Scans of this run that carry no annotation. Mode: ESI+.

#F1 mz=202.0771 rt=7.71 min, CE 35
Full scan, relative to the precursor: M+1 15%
tall (above 40% of base peak) at m/z 202.077.
short (below 10%) at m/z 59.043,80.926,95.978,126.908.

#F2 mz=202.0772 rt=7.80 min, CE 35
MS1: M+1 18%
tall (above 40% of base peak) at m/z 202.077.
short (below 10%) at m/z 85.064,114.956,138.011,145.129.

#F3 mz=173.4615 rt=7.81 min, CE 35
tall (above 40% of base peak) at m/z 86.060,113.070,114.054,128.081.
medium (10-40%) at m/z 69.033,97.028,123.076.

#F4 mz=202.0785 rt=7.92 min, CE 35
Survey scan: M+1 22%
tall (above 40% of base peak) at m/z 202.077.
short (below 10%) at m/z 68.043,105.022.

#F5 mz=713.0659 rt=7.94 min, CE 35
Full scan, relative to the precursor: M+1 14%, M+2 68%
tall (above 40% of base peak) at m/z 285.048,287.045.
medium (10-40%) at m/z 177.044,179.041,230.048,283.051,338.051,340.049.
short (below 10%) at m/z 89.060,136.022,284.277,289.041,386.709.

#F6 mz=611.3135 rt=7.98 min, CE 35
tall (above 40% of base peak) at m/z 86.957,89.059,133.085,296.124,367.198,395.192,452.213,472.477,523.250,570.826.
medium (10-40%) at m/z 90.897,179.893,220.845.

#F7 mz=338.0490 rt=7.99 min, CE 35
tall (above 40% of base peak) at m/z 62.933,68.636,74.837,78.668,139.522,142.645,147.166,147.344,147.353,147.361,147.370,147.380,173.455,173.463,224.355,308.607.
medium (10-40%) at m/z 166.439,183.989.

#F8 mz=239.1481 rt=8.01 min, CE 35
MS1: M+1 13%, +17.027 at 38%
tall (above 40% of base peak) at m/z 64.981,67.493,70.065,72.660,78.472,79.478,86.716,173.464.

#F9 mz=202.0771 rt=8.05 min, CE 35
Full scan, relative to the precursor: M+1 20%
tall (above 40% of base peak) at m/z 202.077.
short (below 10%) at m/z 102.091,144.007,152.983.

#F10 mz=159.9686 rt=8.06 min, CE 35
tall (above 40% of base peak) at m/z 71.068,82.065,92.052,98.096,100.075,101.078.
medium (10-40%) at m/z 58.065,59.909,70.065,75.026.

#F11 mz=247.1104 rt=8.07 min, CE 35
tall (above 40% of base peak) at m/z 70.065.
short (below 10%) at m/z 54.990,81.042,89.999,204.921,247.109.

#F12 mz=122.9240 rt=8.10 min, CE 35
tall (above 40% of base peak) at m/z 81.044.
medium (10-40%) at m/z 50.908,95.060.

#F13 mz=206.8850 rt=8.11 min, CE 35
tall (above 40% of base peak) at m/z 122.924.
medium (10-40%) at m/z 173.463.
short (below 10%) at m/z 53.184,58.868,60.426,84.620,87.694,104.825,125.965,178.260,202.298.

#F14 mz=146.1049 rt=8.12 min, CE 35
tall (above 40% of base peak) at m/z 86.060,87.063.
medium (10-40%) at m/z 60.055,129.085.

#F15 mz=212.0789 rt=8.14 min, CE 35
tall (above 40% of base peak) at m/z 70.065,115.086,155.085,197.132.
medium (10-40%) at m/z 57.029,72.031,95.875,124.919,185.110.

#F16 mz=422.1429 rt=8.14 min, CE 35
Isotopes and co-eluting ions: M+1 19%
tall (above 40% of base peak) at m/z 422.143.
medium (10-40%) at m/z 158.197,242.986,272.168,279.862,291.256,344.281,372.815.

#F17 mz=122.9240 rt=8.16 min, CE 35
tall (above 40% of base peak) at m/z 53.156,55.835,62.700,78.709,82.483,93.614,120.542.

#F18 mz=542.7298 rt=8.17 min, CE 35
tall (above 40% of base peak) at m/z 122.924,206.885,290.846.
short (below 10%) at m/z 74.048,77.062,115.067,149.013,243.773,300.160,324.218.

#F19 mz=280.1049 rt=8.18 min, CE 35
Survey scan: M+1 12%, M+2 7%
tall (above 40% of base peak) at m/z 220.060,280.105.
medium (10-40%) at m/z 202.050,243.015.

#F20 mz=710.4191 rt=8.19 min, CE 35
tall (above 40% of base peak) at m/z 710.427.
medium (10-40%) at m/z 89.060,90.073,116.153,122.925,129.160,133.086,137.158,196.242,206.142,225.794,336.786,365.749,424.226,606.903.

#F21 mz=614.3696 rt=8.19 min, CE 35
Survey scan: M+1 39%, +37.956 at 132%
tall (above 40% of base peak) at m/z 141.087,315.838,428.363,614.368.
medium (10-40%) at m/z 151.853.

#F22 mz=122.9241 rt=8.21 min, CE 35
tall (above 40% of base peak) at m/z 56.185,64.977,67.286,80.049,87.655,94.618,98.819,116.628.

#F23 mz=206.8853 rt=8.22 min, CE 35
tall (above 40% of base peak) at m/z 60.081,69.985,177.004,178.962.

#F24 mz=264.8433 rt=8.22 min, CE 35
tall (above 40% of base peak) at m/z 112.895.
medium (10-40%) at m/z 65.964,92.034.

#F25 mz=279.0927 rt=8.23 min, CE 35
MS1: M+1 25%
tall (above 40% of base peak) at m/z 219.056,220.059.
medium (10-40%) at m/z 187.909,268.307.

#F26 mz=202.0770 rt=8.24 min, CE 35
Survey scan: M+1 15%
tall (above 40% of base peak) at m/z 202.077.
short (below 10%) at m/z 58.916,66.069,99.927.

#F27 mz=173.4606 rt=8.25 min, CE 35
tall (above 40% of base peak) at m/z 173.458.
medium (10-40%) at m/z 51.843,53.609,62.702,73.081,85.592,90.929,131.647,136.981,165.427.

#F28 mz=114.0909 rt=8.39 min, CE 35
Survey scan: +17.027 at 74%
tall (above 40% of base peak) at m/z 114.091.
medium (10-40%) at m/z 60.774.

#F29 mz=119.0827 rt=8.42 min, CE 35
tall (above 40% of base peak) at m/z 58.065,59.068,59.073,60.076.

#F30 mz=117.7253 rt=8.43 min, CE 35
tall (above 40% of base peak) at m/z 58.065,59.073.

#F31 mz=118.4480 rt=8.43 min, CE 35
tall (above 40% of base peak) at m/z 58.065,59.073.

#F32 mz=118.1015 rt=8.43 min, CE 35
tall (above 40% of base peak) at m/z 58.065,59.073.

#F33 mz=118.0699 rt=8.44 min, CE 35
tall (above 40% of base peak) at m/z 58.065,59.073.

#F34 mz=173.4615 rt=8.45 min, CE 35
tall (above 40% of base peak) at m/z 52.973,58.051,60.031,83.060,143.020,165.149.

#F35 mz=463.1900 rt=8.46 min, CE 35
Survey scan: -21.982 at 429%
tall (above 40% of base peak) at m/z 463.190.
short (below 10%) at m/z 146.835,170.020,190.214,265.126,273.907,361.148.

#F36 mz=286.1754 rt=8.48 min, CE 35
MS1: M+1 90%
tall (above 40% of base peak) at m/z 70.065,127.086.
medium (10-40%) at m/z 57.070,142.158.

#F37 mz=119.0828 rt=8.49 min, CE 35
tall (above 40% of base peak) at m/z 58.065,59.068,59.073,60.076.
short (below 10%) at m/z 60.070.

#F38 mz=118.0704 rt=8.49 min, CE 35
tall (above 40% of base peak) at m/z 58.065,59.073.

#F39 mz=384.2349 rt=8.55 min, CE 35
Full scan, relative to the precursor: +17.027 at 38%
tall (above 40% of base peak) at m/z 384.235.
medium (10-40%) at m/z 70.065,98.060,117.090,132.160,214.034,224.878,237.903.

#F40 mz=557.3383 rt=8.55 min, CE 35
tall (above 40% of base peak) at m/z 72.080,89.059,133.085,157.097,166.140,282.181,296.123,367.160,374.697,384.224,396.273,483.292,495.220.
medium (10-40%) at m/z 110.843,139.025,167.827,230.191.

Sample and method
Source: Homo sapiens
Instrument: Obitrap ID-X Tribrid
Sample: material: tibial bone; time: 834 days post-mortem; decomposition stage: Skeletonised; method: HILIC, positive ESI, metabolomics; clinical group: deceased body donor
Dataset: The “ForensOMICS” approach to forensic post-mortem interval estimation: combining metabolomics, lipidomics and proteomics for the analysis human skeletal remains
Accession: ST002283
